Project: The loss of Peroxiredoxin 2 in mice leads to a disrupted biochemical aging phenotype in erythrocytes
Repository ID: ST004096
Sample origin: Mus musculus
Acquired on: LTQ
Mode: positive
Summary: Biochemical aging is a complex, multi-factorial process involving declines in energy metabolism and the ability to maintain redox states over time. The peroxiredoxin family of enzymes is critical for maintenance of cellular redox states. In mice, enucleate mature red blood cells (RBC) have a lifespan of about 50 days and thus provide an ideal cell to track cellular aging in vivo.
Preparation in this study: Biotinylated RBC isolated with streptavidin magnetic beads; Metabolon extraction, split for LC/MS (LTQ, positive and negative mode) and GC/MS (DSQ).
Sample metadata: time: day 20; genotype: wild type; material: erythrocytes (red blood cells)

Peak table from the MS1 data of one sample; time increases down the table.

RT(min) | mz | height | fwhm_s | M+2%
6.17 | 470.5 | 1.4e4 | 3 | -
6.18 | 549.6 | 6.7e4 | 3 | -
6.18 | 506.2 | 5.6e4 | 5 | -
6.18 | 547.3 | 4.4e4 | 3 | -
6.18 | 852.3 | 4.2e4 | 7 | -
6.18 | 300.3 | 4.1e4 | 3 | -
6.18 | 750.4 | 3.9e4 | 6 | -
6.18 | 447.2 | 3.7e4 | 7 | -
6.18 | 726.4 | 3.2e4 | 7 | -
6.18 | 320.6 | 3.1e4 | 2 | -
6.18 | 540.2 | 3.1e4 | 4 | -
6.18 | 405.4 | 2.8e4 | 5 | -
6.18 | 767.3 | 2.4e4 | 6 | -
6.18 | 269.2 | 2.3e4 | 10 | -
6.18 | 299.2 | 2.2e4 | 7 | -
6.18 | 314.5 | 2.2e4 | 7 | -
6.18 | 728.9 | 2.0e4 | 3 | -
6.18 | 369.2 | 1.9e4 | 4 | -
6.18 | 415.2 | 1.9e4 | 4 | -
6.18 | 386.3 | 1.7e4 | 6 | -
6.18 | 644.5 | 1.5e4 | 3 | -
6.19 | 304.6 | 6.5e4 | 8 | -
6.19 | 329.8 | 6.1e4 | 8 | -
6.19 | 824.5 | 5.7e4 | 4 | -
6.19 | 510.1 | 5.3e4 | 4 | -
6.19 | 776.3 | 5.2e4 | 3 | -
6.19 | 689.5 | 4.7e4 | 4 | -
6.19 | 797.5 | 4.6e4 | 7 | -
6.19 | 489.3 | 3.0e4 | 9 | -
6.19 | 271.1 | 3.0e4 | 8 | -
6.19 | 383.3 | 2.9e4 | 4 | -
6.19 | 511.9 | 2.7e4 | 4 | -
6.19 | 636.2 | 2.5e4 | 3 | -
6.19 | 541.1 | 2.5e4 | 3 | -
6.19 | 480.3 | 2.5e4 | 7 | -
6.19 | 261.3 | 2.3e4 | 5 | -
6.19 | 584.0 | 1.9e4 | 5 | -
6.19 | 449.3 | 1.7e4 | 3 | -
6.19 | 646.8 | 1.5e4 | 2 | -
6.19 | 179.1 | 6.9e4 | 10 | -
